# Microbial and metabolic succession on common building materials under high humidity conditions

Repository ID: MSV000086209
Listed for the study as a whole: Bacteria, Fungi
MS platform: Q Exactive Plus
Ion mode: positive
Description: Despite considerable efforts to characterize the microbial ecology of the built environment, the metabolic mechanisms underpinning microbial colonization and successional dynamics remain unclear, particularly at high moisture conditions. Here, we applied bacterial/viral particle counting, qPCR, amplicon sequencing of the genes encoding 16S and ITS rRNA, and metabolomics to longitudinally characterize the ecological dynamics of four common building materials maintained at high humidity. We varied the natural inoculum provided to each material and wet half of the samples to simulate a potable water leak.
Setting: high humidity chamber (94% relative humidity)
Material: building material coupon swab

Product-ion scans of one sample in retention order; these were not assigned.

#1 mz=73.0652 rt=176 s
73.0654 100; 55.0548 47; 56.9653 13; 56.0501 13; 53.4208 8; 62.9192 7

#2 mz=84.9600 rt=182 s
56.9655 100; 84.9601 30; 67.0549 14; 67.0173 7; 79.9345 6

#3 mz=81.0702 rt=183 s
81.0703 100; 79.0546 76; 53.0391 6; 56.9658 5

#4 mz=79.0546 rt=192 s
56.9654 100; 63.9982 75; 79.0547 22; 61.0112 19; 59.9497 15; 71.9560 11; 51.3048 11; 56.8859 10

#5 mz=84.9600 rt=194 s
56.9654 100; 84.9599 18; 67.0545 12; 67.0170 9; 69.0338 8

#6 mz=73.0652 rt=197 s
73.0654 100; 55.0548 37; 56.0501 17; 56.9654 15; 57.0705 9

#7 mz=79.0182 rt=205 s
79.0216 100; 56.9654 73; 63.9983 69; 61.0114 10; 74.6041 9; 53.4147 8; 71.2896 8; 58.1889 7; 50.4873 7

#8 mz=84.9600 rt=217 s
56.9655 100; 84.9597 22; 67.0547 15; 67.0170 13; 79.8756 8

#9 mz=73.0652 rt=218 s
73.0652 100; 55.0549 15; 56.0501 12; 56.9653 11; 54.4166 8; 55.9642 7; 70.1682 7

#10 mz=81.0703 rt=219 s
81.0702 100; 79.0546 66; 53.0392 7

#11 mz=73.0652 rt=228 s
73.0652 100; 55.0548 24; 70.6340 13; 63.9939 11; 60.8272 11

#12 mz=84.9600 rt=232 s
56.9655 100; 84.9601 28; 67.0548 9; 67.0171 7; 57.0342 3

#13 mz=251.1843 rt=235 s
149.0229 100; 59.0498 29; 120.0567 23; 214.9174 19; 232.9274 16; 98.9843 12; 186.9227 11; 150.0266 5; 163.0755 5; 101.0599 4

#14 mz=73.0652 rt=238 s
73.0653 100; 56.0501 20; 56.9654 18; 55.0548 16; 66.0103 9; 62.3867 8

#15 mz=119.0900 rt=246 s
91.0546 100; 102.0132 17; 78.9976 16; 97.0077 14; 72.9377 12; 90.9480 9; 92.0580 6; 60.9871 4; 56.9428 3; 57.0705 2

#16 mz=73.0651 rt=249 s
73.0652 100; 55.0548 19; 56.0500 14; 64.0955 11; 66.0477 10; 52.8856 9; 62.1179 9

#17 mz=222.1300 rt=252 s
149.0229 100; 177.0541 18; 87.0442 1

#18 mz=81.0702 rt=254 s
81.0702 100; 79.0546 59; 76.9717 5

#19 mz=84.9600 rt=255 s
56.9654 100; 84.9601 31; 67.0548 14; 67.0172 7

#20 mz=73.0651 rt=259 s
73.0652 100; 55.0548 30; 56.0502 12; 56.9654 7; 66.4808 6; 59.7288 5; 61.0176 5

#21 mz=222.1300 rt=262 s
149.0230 100; 177.0542 18

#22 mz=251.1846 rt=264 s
149.0231 100; 59.0499 27; 120.0569 18; 232.9277 16; 214.9177 14; 98.9846 12; 163.0757 5; 186.9231 5; 168.9806 4; 101.0599 4

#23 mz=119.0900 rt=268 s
91.0545 100; 78.9974 12; 102.0131 10; 97.0078 8; 72.9376 7; 90.9481 6; 92.0579 2; 79.0546 2; 60.9871 1; 56.9428 1

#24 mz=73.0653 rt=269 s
73.0653 100; 60.2617 18; 54.4854 16; 58.0992 15

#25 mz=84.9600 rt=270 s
56.9655 100; 84.9602 33; 67.0548 10; 67.0170 8

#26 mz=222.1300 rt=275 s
149.0229 100; 177.0541 18

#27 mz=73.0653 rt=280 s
73.0653 100; 55.0549 29; 56.0502 16; 56.9654 15; 70.1834 6; 64.2544 5; 55.5593 5; 57.0510 5

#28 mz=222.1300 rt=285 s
149.0229 100; 177.0543 18

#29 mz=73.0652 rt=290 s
73.0650 100; 55.0548 22; 56.9654 14; 53.6897 11; 51.4371 10

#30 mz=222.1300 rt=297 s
149.0230 100; 177.0543 20

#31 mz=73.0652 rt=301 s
73.0652 100; 55.0549 24; 69.2311 17; 50.6371 14

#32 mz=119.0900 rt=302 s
91.0545 100; 78.9975 21; 102.0132 21; 72.9375 14; 97.0077 12; 90.9480 9; 92.0583 3; 56.9429 3; 60.9872 2; 56.9654 2

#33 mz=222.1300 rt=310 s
149.0229 100; 177.0541 18; 87.0444 1

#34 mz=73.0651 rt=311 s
73.0654 100; 55.0549 24; 56.0501 12; 66.0487 9; 52.2764 9; 56.7076 9; 54.0294 8; 69.6134 8

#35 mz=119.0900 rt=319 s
91.0545 100; 102.0132 14; 78.9975 13; 72.9376 13; 90.9480 10; 97.0079 9; 56.9428 3; 92.0577 2; 60.9872 2; 79.0548 2

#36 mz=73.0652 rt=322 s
73.0653 100; 55.0549 21; 56.0502 11; 56.9654 11; 63.7908 8; 58.9034 8; 66.7101 7

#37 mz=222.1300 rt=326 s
149.0228 100; 177.0541 18; 87.0443 1

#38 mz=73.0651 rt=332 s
73.0652 100; 55.0548 18; 56.9656 12; 56.0500 9; 56.2530 8; 52.5577 7

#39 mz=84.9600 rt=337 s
56.9655 100; 84.9601 18; 67.0172 14; 67.0550 12

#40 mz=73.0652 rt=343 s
73.0654 100; 55.0548 19; 63.6558 14; 56.0502 12; 50.8617 11

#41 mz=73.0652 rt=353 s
73.0653 100; 55.0549 22; 56.9652 14; 61.2541 10; 55.6452 9; 64.5870 9; 50.6374 9; 53.4191 8

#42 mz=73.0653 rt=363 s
73.0652 100; 55.0549 21; 56.0501 20; 56.8976 13; 61.6109 11

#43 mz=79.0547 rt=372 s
56.9654 100; 63.9983 67; 79.0547 15; 64.4737 11; 74.0669 10; 68.3391 10; 71.8832 9; 52.4704 9

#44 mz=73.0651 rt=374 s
73.0653 100; 55.0548 55; 56.0502 10; 51.4954 9; 56.9654 8; 64.3863 8; 50.5581 7

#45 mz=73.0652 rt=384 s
73.0652 100; 55.0549 20; 56.0500 11; 57.4069 7; 61.9892 7; 50.8502 7

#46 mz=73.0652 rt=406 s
73.0653 100; 55.0548 35; 56.0501 9; 65.2574 8; 62.8564 8; 50.4023 7; 68.0944 7

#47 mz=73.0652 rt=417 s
73.0652 100; 55.0548 17; 60.2633 12; 56.0499 12; 53.6471 11; 60.3510 10; 50.6101 9; 53.4147 9

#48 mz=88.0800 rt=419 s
88.0760 100; 70.0657 26; 72.0450 21; 56.9654 15; 60.0813 4

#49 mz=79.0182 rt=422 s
79.0217 100; 63.9983 66; 56.9653 33; 61.0111 14

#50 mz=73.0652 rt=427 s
73.0653 100; 55.0548 22; 56.0501 10; 50.6378 10; 59.8584 9; 51.4988 8; 52.0258 8

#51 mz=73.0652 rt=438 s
73.0653 100; 55.0549 21; 60.0181 13; 56.0501 12; 57.0612 10

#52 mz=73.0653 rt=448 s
73.0653 100; 56.0502 16; 55.0548 14; 63.9583 9; 63.4185 8; 51.4921 7; 50.6386 6; 50.7808 6

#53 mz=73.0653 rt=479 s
73.0653 100; 67.9256 14; 56.2131 12; 64.0659 12; 51.9799 10

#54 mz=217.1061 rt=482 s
217.1051 100; 173.0804 98; 155.0697 89; 69.0704 84; 111.1168 55; 111.0440 49; 83.0495 17; 89.0600 16; 101.0596 10; 199.0954 8

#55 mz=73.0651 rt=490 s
73.0651 100; 60.2029 12; 53.4166 12; 53.3203 11; 56.0501 11

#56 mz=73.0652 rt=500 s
73.0653 100; 56.0501 18; 54.6751 9; 57.0025 9; 51.5761 8; 52.8705 8

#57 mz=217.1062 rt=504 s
217.1050 100; 155.0699 99; 173.0804 96; 69.0704 77; 111.0440 48; 111.1168 42; 89.0600 17; 83.0495 14; 57.0705 6; 129.0540 6

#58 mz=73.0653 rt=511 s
73.0653 100; 56.0501 16; 59.1888 11; 57.9174 11

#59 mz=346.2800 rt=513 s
75.0265 100; 304.2292 79; 286.2186 52; 117.0729 30; 93.0369 27; 305.2313 10; 287.2216 7; 230.2108 4; 76.0259 3; 242.2296 2

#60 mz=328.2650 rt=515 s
75.0265 100; 98.9844 58; 93.0369 40; 117.0729 20; 304.2290 19; 286.2200 8; 81.0706 2; 242.2292 2; 148.8134 2; 287.2242 2

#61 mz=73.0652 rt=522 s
73.0655 100; 53.4143 47; 51.4985 37; 60.9349 36; 70.0213 35; 66.3933 35

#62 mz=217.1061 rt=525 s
217.1048 100; 155.0697 74; 173.0803 66; 125.0957 50; 111.0441 37; 97.1013 35; 69.0704 34; 111.1169 21; 107.0855 19; 83.0496 15

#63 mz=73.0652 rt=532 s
73.0653 100; 56.0502 10; 58.9033 10; 60.2643 10; 57.0702 9; 52.3771 8

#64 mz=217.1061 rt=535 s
217.1047 100; 155.0699 75; 173.0806 73; 69.0704 46; 111.0441 36; 111.1165 26; 83.0493 21; 55.0548 6; 101.0601 5; 199.0962 5

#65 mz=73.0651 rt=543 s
73.0653 100; 66.4106 10; 64.8425 10; 56.0055 9; 64.0124 9

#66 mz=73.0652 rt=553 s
73.0652 100; 56.0500 19; 53.4687 14

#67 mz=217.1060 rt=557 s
217.1047 100; 173.0802 91; 155.0697 83; 69.0704 56; 111.0438 43; 111.1168 31; 83.0496 15; 101.0601 14; 89.0601 12; 55.0549 9

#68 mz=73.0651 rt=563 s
73.0653 100; 63.0323 9; 56.0501 8

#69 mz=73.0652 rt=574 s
73.0653 100; 50.2839 46

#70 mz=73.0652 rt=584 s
73.0653 100; 56.0501 14; 53.4131 10; 54.1075 10; 56.9723 10; 58.8083 10; 50.0213 10; 70.8901 10

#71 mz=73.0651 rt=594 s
73.0653 100; 70.0382 12; 62.1215 11

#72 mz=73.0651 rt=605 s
73.0654 100; 56.0501 9

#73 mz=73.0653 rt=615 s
73.0653 100; 56.0502 16; 64.9718 12; 55.7287 12; 70.4456 11

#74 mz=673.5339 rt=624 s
75.0265 100; 117.0729 44; 93.0368 27; 304.2289 26; 286.2189 17; 328.2654 14; 370.2576 2; 305.2321 2; 360.2380 2; 76.0261 2

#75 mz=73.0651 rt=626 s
73.0651 100; 58.5266 19; 51.3717 17

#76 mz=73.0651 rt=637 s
73.0655 100; 63.9873 22; 65.7019 19; 66.5336 18; 56.0501 17

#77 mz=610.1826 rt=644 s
73.0473 100; 285.0090 91; 355.0683 78; 299.0609 50; 268.9769 45; 239.0938 45; 221.0838 43; 91.0578 31; 149.0441 29; 356.0685 18

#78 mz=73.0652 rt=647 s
73.0652 100; 69.9059 41; 63.9665 38; 66.9775 37; 61.9396 33

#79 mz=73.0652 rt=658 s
73.0653 100; 69.6813 24; 62.7494 24; 64.0223 23; 60.1888 23; 51.5027 22; 65.2422 21; 50.7074 19

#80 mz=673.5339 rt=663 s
75.0266 100; 117.0729 38; 93.0369 29; 304.2290 27; 286.2192 16; 328.2650 12; 267.1216 8; 323.1838 7; 360.2364 2; 89.0599 2

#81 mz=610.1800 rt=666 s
355.0679 100; 73.0473 90; 285.0087 83; 299.0607 57; 221.0836 52; 239.0942 51; 268.9776 45; 149.0444 36; 91.0576 33; 281.0503 20

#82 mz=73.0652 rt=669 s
73.0652 100; 50.6370 54; 70.2878 52; 56.8427 52; 60.2640 49; 65.4788 49; 59.2820 46; 70.0831 45; 57.7530 43

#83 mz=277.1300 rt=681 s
157.0488 100; 129.0179 18; 115.0387 17; 133.0491 11; 105.0180 5; 239.9752 3; 114.0912 2; 85.9896 2; 66.0584 2

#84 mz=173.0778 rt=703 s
173.0780 100; 131.0853 15; 100.1124 7; 117.0697 6; 67.0546 5

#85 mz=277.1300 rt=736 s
157.0489 100; 115.0389 24; 129.0182 20; 133.0495 10; 220.8121 6; 111.0070 5; 58.9263 5

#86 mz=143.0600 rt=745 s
143.0632 100; 69.0453 51; 75.0266 11; 140.9691 6; 110.9928 6

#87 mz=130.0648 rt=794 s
130.0646 100; 88.1124 22; 74.0968 21; 82.0169 11; 96.0267 10; 86.9928 9; 82.8793 9; 88.0756 8; 73.0651 8

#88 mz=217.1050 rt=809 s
217.1041 100; 155.0698 21; 173.0800 21; 111.0440 11; 188.8301 3; 63.9068 2

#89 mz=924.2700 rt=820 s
355.0675 100; 285.0084 77; 359.0262 76; 73.0472 75; 299.0603 59; 91.0576 32; 268.9770 32; 341.0161 27; 149.0442 26; 281.0502 22

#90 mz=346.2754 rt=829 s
75.0265 100; 304.2292 64; 286.2187 42; 93.0369 36; 117.0729 24; 305.2317 10; 287.2209 6; 242.2290 4; 230.2108 4; 76.0260 4

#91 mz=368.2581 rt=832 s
368.2575 100; 174.9334 5; 72.9184 4; 109.8762 4; 73.0088 4

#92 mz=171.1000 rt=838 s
171.0985 100; 69.0703 12; 153.0909 10; 107.0856 10; 153.1268 9; 89.0713 9; 83.0857 8; 72.0450 7; 135.1163 7; 125.0965 7

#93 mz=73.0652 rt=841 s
73.0652 100; 58.4639 19; 69.9210 19; 50.2998 18

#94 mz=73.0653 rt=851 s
73.0653 100; 53.2603 21; 53.4636 18; 55.2644 18; 57.3555 17

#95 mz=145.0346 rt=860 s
122.0191 100; 100.1122 31; 104.0088 31; 103.9557 20; 121.9660 15; 126.9717 13; 81.0146 7; 85.9458 6; 62.9296 4; 78.9976 4

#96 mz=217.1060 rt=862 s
217.1051 100; 155.0698 61; 173.0804 55; 69.0704 42; 111.0440 32; 111.1171 25; 176.9839 13; 131.0016 13; 83.0494 10; 149.0117 10

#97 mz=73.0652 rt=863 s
73.0651 100; 63.9732 15; 57.2772 13; 68.8440 13; 62.4045 13; 55.9417 12; 56.0501 12; 65.2043 12; 50.3624 10; 52.9436 10

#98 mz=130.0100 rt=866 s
113.9636 100; 87.0043 42; 111.9683 7; 96.0095 5; 112.9666 5; 72.9376 4; 77.9991 4; 115.9638 3; 88.0044 2; 86.0066 2

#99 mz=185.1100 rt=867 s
84.9600 100; 117.9796 52; 99.9693 39; 125.9860 33; 143.9585 17; 114.9562 15; 115.9639 14; 143.0631 12; 161.9691 11; 98.9614 11

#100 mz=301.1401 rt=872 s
237.9075 100; 236.8774 81; 301.1401 53; 219.8970 49; 254.8875 37; 206.8872 29; 218.8677 23; 208.8828 22; 226.8931 18; 224.8985 15

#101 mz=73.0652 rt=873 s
73.0653 100; 51.4966 18; 56.0501 14; 50.6388 12

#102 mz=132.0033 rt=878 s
72.9377 100; 113.9637 78; 115.9641 41; 88.0046 41; 97.0098 26; 90.9480 25; 89.0023 19; 117.9595 17; 98.0074 9; 73.0654 6

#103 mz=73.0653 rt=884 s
73.0653 100; 64.7396 15; 64.1030 15; 63.3723 14

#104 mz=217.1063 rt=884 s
217.1049 100; 155.0698 59; 173.0803 58; 69.0704 40; 111.0441 32; 111.1168 26; 83.0495 12; 176.9846 10; 101.0601 9; 149.0119 8

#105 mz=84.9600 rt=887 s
56.9654 100; 84.9602 75; 67.0546 32; 67.0172 29

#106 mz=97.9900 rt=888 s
87.0044 100; 56.9654 73; 72.9377 59; 96.0097 16

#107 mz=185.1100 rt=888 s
84.9601 100; 117.9797 37; 125.9861 33; 99.9693 24; 143.0631 12; 143.9585 12; 114.9562 9; 115.9637 8; 143.9964 8; 161.9691 7

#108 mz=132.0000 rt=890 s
72.9376 100; 113.9636 78; 90.9479 25; 88.0045 18; 115.9640 17; 97.0097 11; 89.0023 8; 117.9594 7; 73.0652 6; 60.0451 3

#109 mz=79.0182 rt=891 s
79.0216 100; 63.9984 58; 56.9654 36; 61.0112 14; 71.7381 6; 63.8382 6; 65.1852 5

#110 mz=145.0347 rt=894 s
122.0190 100; 104.0087 23; 100.1121 11; 103.9555 9; 126.9716 9; 121.9660 7; 84.9598 5; 78.9973 4; 85.9458 4; 81.0702 3

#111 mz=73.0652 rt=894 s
73.0654 100; 55.0548 21; 58.9452 13; 51.4947 12; 60.8035 12; 56.7438 12
